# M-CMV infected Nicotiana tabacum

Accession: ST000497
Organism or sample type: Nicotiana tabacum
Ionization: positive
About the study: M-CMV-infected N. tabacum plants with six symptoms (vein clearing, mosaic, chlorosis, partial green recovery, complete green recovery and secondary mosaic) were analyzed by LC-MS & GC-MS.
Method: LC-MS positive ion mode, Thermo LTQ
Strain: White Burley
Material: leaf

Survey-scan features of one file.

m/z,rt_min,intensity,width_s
154.7,0.02,3.7e5,2
136.9,0.02,2.5e5,2
150.9,0.02,1.8e5,2
182.8,0.02,1.1e5,2
165.0,0.02,7.3e4,2
348.5,0.52,6.5e4,2
156.1,0.53,9.8e4,4
166.0,0.54,2.8e5,3
170.7,0.54,8.4e4,2
194.2,0.54,1.2e5,5
278.7,0.54,1.2e5,5
184.6,0.55,3.4e5,5
263.9,0.55,7.2e4,4
122.9,0.56,5.1e6,5
166.7,0.56,3.4e6,5
138.8,0.56,3.3e6,5
150.9,0.56,2.3e6,5
136.8,0.56,1.3e6,5
146.1,0.56,1.2e6,5
234.8,0.56,9.6e5,5
218.8,0.56,9.5e5,5
152.9,0.56,7.9e5,5
120.9,0.56,6.7e5,5
180.8,0.56,5.9e5,5
148.9,0.56,4.1e5,5
119.0,0.56,3.4e5,5
219.9,0.56,3.0e5,5
232.9,0.56,3.0e5,5
134.9,0.56,2.0e5,4
133.0,0.56,1.9e5,5
262.7,0.56,1.5e5,5
246.9,0.56,1.2e5,5
248.1,0.56,1.1e5,4
348.6,0.56,9.4e4,2
142.9,0.56,8.3e4,5
459.1,0.56,8.1e4,5
364.5,0.56,6.3e4,6
134.1,0.56,6.2e4,4
176.9,0.56,5.9e4,5
105.0,0.57,6.7e5,5
164.9,0.57,4.9e5,5
194.8,0.57,4.0e5,5
234.1,0.57,3.7e5,5
220.9,0.57,3.2e5,5
250.7,0.57,3.1e5,5
156.7,0.57,2.7e5,5
180.2,0.57,1.7e5,5
248.9,0.57,1.7e5,5
178.9,0.57,1.5e5,5
160.1,0.57,5.7e4,3
138.2,0.57,8.0e5,4
89.1,0.57,1.6e5,5
252.2,0.57,7.9e4,3
250.0,0.58,1.6e5,5
264.8,0.59,7.2e4,5
475.2,0.59,5.8e4,5
183.9,0.59,8.4e4,5
317.2,0.61,6.4e4,5
186.9,0.61,7.0e4,3
320.9,0.62,1.6e5,2
337.0,0.62,8.6e4,2
323.0,0.62,6.0e4,2
550.8,0.62,5.7e4,2
488.8,0.63,7.1e4,2
420.8,0.63,6.4e4,3
504.8,0.63,6.3e4,2
168.8,0.63,6.9e5,3
542.7,0.63,3.9e5,2
374.7,0.63,3.3e5,2
458.7,0.63,3.0e5,2
544.8,0.63,2.2e5,2
460.8,0.63,9.9e4,3
710.5,0.63,8.7e4,1
628.7,0.63,8.7e4,2
794.6,0.63,6.6e4,2
343.0,0.63,6.2e4,2
290.9,0.64,8.4e5,3
206.9,0.64,7.8e5,2
376.7,0.64,1.1e5,2
534.8,0.64,1.0e5,2
448.8,0.64,8.4e4,2
366.8,0.64,6.9e4,2
84.9,0.64,6.7e4,4
618.7,0.64,5.6e4,2
281.0,0.65,1.4e5,1
112.9,0.65,1.3e5,2
170.9,0.65,1.2e5,7
175.1,0.65,1.0e5,2
196.9,0.65,1.0e5,1
325.3,0.65,8.8e4,1
198.9,0.65,6.5e4,1
114.9,0.65,6.2e4,2
626.8,0.65,6.0e4,2
139.9,0.65,1.5e5,2
225.1,0.65,1.3e5,1
133.0,0.65,1.2e5,2
219.1,0.65,1.2e5,2
171.9,0.65,9.2e4,2
226.1,0.66,1.1e5,2
104.0,0.67,2.6e6,2
